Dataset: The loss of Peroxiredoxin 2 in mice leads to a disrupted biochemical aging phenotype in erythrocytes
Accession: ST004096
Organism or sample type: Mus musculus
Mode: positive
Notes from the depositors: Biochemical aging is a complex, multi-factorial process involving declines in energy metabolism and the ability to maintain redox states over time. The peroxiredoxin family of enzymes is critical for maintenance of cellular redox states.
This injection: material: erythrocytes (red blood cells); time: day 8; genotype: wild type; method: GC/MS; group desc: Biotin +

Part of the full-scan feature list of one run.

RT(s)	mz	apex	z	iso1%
466	281.9	7.7e4	-	-
466	149.2	7.7e4	-	-
467	69.0	1.2e5	-	-
467	206.5	1.5e5	-	-
469	75.3	8.0e4	-	-
469	151.0	1.6e5	-	-
470	66.0	7.6e4	-	-
470	59.1	7.3e4	-	-
470	119.0	6.4e4	-	-
470	58.2	6.2e4	-	-
470	78.0	2.2e5	-	-
470	89.9	1.9e5	-	-
470	104.1	1.5e5	-	-
470	89.1	1.4e5	-	-
470	56.1	1.2e5	-	-
470	55.1	1.2e5	-	-
470	117.0	1.1e5	-	-
470	51.1	8.6e4	-	-
470	63.2	7.5e4	-	-
470	134.2	6.7e4	-	-
470	115.2	6.6e4	-	-
470	70.1	6.1e4	-	-
470	191.2	2.2e5	-	-
470	148.1	1.6e5	-	-
470	103.1	1.6e5	-	-
470	285.2	1.4e5	-	-
470	146.2	1.4e5	-	-
470	369.1	1.3e5	-	-
470	149.1	9.8e4	-	-
470	168.2	9.7e4	-	-
470	79.0	9.5e4	-	-
470	265.2	9.1e4	-	-
470	308.1	8.9e4	-	-
470	206.3	8.3e4	-	-
470	353.2	8.2e4	-	-
470	266.2	8.1e4	-	-
470	63.0	6.3e4	-	-
471	72.0	1.5e5	-	-
471	267.1	1.1e5	-	-
471	221.1	1.1e5	-	-
471	280.1	8.4e4	-	-
471	209.0	8.0e4	-	-
471	188.0	6.5e4	-	-
472	170.3	9.1e4	-	-
472	149.0	6.2e4	-	-
473	146.1	6.2e4	-	-
473	233.3	6.4e4	-	-
474	133.2	9.4e4	-	-
474	145.6	6.3e4	-	-
474	192.8	6.0e4	-	-
477	77.4	1.1e5	-	-
477	96.2	6.4e4	-	-
478	191.9	6.8e4	-	-
478	72.5	2.3e5	-	-
480	281.1	1.0e5	-	-
481	192.3	6.7e4	-	-
482	133.2	6.4e4	-	-
483	152.2	7.1e4	-	-
484	69.1	7.2e4	-	-
484	206.1	6.6e4	-	-
484	56.0	6.0e4	-	-
484	192.2	9.2e4	-	-
485	208.1	1.5e5	-	-
485	148.2	2.2e5	-	-
485	71.6	1.3e5	-	-
485	193.3	1.1e5	-	-
485	271.2	1.1e5	-	-
485	102.9	1.1e5	-	-
485	103.9	1.0e5	-	-
485	149.1	9.1e4	-	-
485	192.5	9.0e4	-	-
485	179.1	8.6e4	-	-
485	191.3	8.6e4	-	-
485	76.0	7.2e4	-	-
485	180.2	1.7e5	-	-
485	133.0	9.5e4	-	-
485	59.1	9.0e4	-	-
485	298.3	8.4e4	-	-
485	160.1	7.6e4	-	-
485	178.1	7.6e4	-	-
485	51.2	6.2e4	-	-
485	145.3	6.1e4	-	-
485	91.0	6.4e4	-	-
487	96.2	7.5e4	-	-
488	209.1	7.1e4	-	-
488	231.2	6.4e4	-	-
488	202.3	6.1e4	-	-
488	100.1	1.4e5	1	13
488	218.3	1.1e5	1	22
488	188.2	9.7e4	1	20
488	55.1	6.2e4	-	-
489	155.3	1.8e5	-	-
489	258.2	1.6e5	-	-
489	77.4	8.3e4	-	-
489	154.3	8.1e4	-	-
489	59.1	7.1e4	-	-
490	230.1	2.4e5	-	-
490	71.5	1.0e5	-	-
490	66.0	8.9e4	-	-
490	133.1	8.7e4	-	-
